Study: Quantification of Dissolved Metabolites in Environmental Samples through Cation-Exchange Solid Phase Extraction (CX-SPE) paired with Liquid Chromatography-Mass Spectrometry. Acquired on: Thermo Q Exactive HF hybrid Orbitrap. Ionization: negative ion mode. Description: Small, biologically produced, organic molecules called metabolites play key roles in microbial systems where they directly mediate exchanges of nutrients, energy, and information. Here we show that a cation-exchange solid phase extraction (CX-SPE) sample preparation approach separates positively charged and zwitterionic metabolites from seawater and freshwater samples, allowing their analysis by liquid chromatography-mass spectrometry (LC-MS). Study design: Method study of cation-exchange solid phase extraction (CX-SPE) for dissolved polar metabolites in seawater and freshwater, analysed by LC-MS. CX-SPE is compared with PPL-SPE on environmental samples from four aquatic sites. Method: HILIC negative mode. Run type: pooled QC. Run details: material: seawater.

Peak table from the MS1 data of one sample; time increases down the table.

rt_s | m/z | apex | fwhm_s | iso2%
712 | 61.115 | 2.1e5 | 7 | -
712 | 61.027 | 5.8e4 | 24 | -
712 | 212.018 | 4.7e4 | 44 | -
712 | 353.060 | 4.4e4 | 24 | -
712 | 272.884 | 3.7e4 | 39 | -
714 | 74.961 | 4.5e4 | 54 | -
714 | 342.113 | 4.5e4 | 17 | -
715 | 364.890 | 4.1e4 | 6 | -
715 | 156.066 | 3.9e4 | 46 | -
715 | 191.020 | 3.8e4 | 34 | -
716 | 258.922 | 4.1e4 | 56 | -
716 | 82.960 | 3.8e4 | 43 | -
717 | 134.865 | 5.1e4 | 9 | -
717 | 95.984 | 4.6e4 | 9 | -
718 | 161.045 | 1.9e5 | 78 | -
718 | 102.055 | 1.2e5 | 19 | -
718 | 98.035 | 7.9e4 | 26 | -
718 | 94.004 | 7.6e4 | 9 | -
718 | 215.068 | 5.3e4 | 27 | -
718 | 148.062 | 4.5e4 | 50 | -
718 | 135.019 | 4.3e4 | 136 | -
718 | 251.106 | 4.0e4 | 29 | -
719 | 128.035 | 1.5e5 | 15 | -
719 | 168.027 | 4.1e4 | 9 | -
719 | 94.997 | 4.1e4 | 13 | -
721 | 194.940 | 1.8e5 | 114 | -
721 | 125.899 | 9.9e4 | 83 | -
721 | 141.001 | 8.8e4 | 45 | -
721 | 152.002 | 5.5e4 | 13 | -
722 | 94.963 | 3.8e4 | 8 | -
723 | 174.962 | 9.3e4 | 155 | -
723 | 61.017 | 8.8e4 | 14 | -
723 | 255.101 | 4.4e4 | 15 | -
725 | 138.022 | 1.8e5 | 16 | -
725 | 110.984 | 5.6e4 | 16 | -
725 | 406.869 | 4.6e4 | 55 | -
725 | 483.949 | 3.8e4 | 8 | -
726 | 114.935 | 1.1e5 | 6 | -
726 | 61.027 | 5.8e4 | 10 | -
726 | 92.927 | 4.5e4 | 51 | -
729 | 131.082 | 1.7e5 | 12 | -
729 | 216.922 | 5.6e4 | 46 | -
729 | 195.030 | 4.6e4 | 16 | -
729 | 118.951 | 4.6e4 | 42 | -
730 | 322.887 | 7.1e4 | 62 | -
730 | 256.915 | 4.7e4 | 68 | -
730 | 227.442 | 4.1e4 | 29 | -
731 | 174.088 | 1.5e5 | 11 | -
731 | 94.963 | 4.7e4 | 41 | -
732 | 114.935 | 9.6e4 | 7 | -
732 | 267.049 | 5.4e4 | 10 | -
732 | 94.997 | 4.5e4 | 36 | -
734 | 61.017 | 1.6e5 | 7 | -
734 | 193.035 | 4.2e4 | 45 | -
735 | 199.018 | 1.4e5 | 11 | -
735 | 234.933 | 7.9e4 | 46 | -
737 | 88.039 | 6.2e4 | 16 | -
738 | 428.851 | 4.3e4 | 54 | -
738 | 136.942 | 3.8e4 | 18 | -
740 | 61.001 | 3.5e5 | 8 | -
741 | 300.905 | 6.6e4 | 37 | -
742 | 137.002 | 4.3e4 | 9 | -
743 | 114.935 | 1.1e5 | 11 | -
744 | 145.983 | 5.0e4 | 172 | -
745 | 78.958 | 6.1e4 | 28 | -
745 | 512.834 | 3.6e4 | 34 | -
746 | 80.974 | 4.4e4 | 39 | -
747 | 219.089 | 3.8e4 | 19 | -
748 | 122.035 | 3.3e5 | 16 | -
748 | 315.042 | 2.3e5 | 12 | -
748 | 111.970 | 1.7e5 | 9 | -
748 | 114.935 | 1.1e5 | 10 | -
748 | 69.008 | 1.0e5 | 23 | -
748 | 104.024 | 7.1e4 | 9 | -
748 | 76.987 | 5.0e4 | 18 | -
748 | 162.030 | 4.4e4 | 24 | -
748 | 149.054 | 4.0e4 | 37 | -
749 | 121.040 | 1.6e5 | 31 | -
749 | 343.996 | 1.5e5 | 12 | -
749 | 159.029 | 1.1e5 | 18 | -
749 | 205.073 | 8.2e4 | 12 | -
749 | 172.051 | 4.7e4 | 24 | -
749 | 218.105 | 4.0e4 | 20 | -
749 | 201.089 | 3.8e4 | 17 | -
749 | 148.062 | 3.8e4 | 18 | -
749 | 132.039 | 3.7e4 | 6 | -
750 | 114.004 | 1.6e5 | 16 | -
750 | 117.928 | 4.7e4 | 7 | -
751 | 135.030 | 6.6e4 | 22 | -
751 | 193.014 | 6.4e4 | 16 | -
751 | 141.066 | 4.3e4 | 17 | -
751 | 122.054 | 3.9e4 | 20 | -
752 | 184.020 | 4.5e4 | 15 | -
753 | 174.041 | 5.8e4 | 8 | -
753 | 158.055 | 3.8e4 | 25 | -
754 | 156.030 | 1.3e5 | 11 | -
754 | 189.041 | 6.6e4 | 105 | -
754 | 61.027 | 5.4e4 | 32 | -
754 | 353.997 | 3.7e4 | 13 | -
755 | 351.998 | 8.7e4 | 10 | -
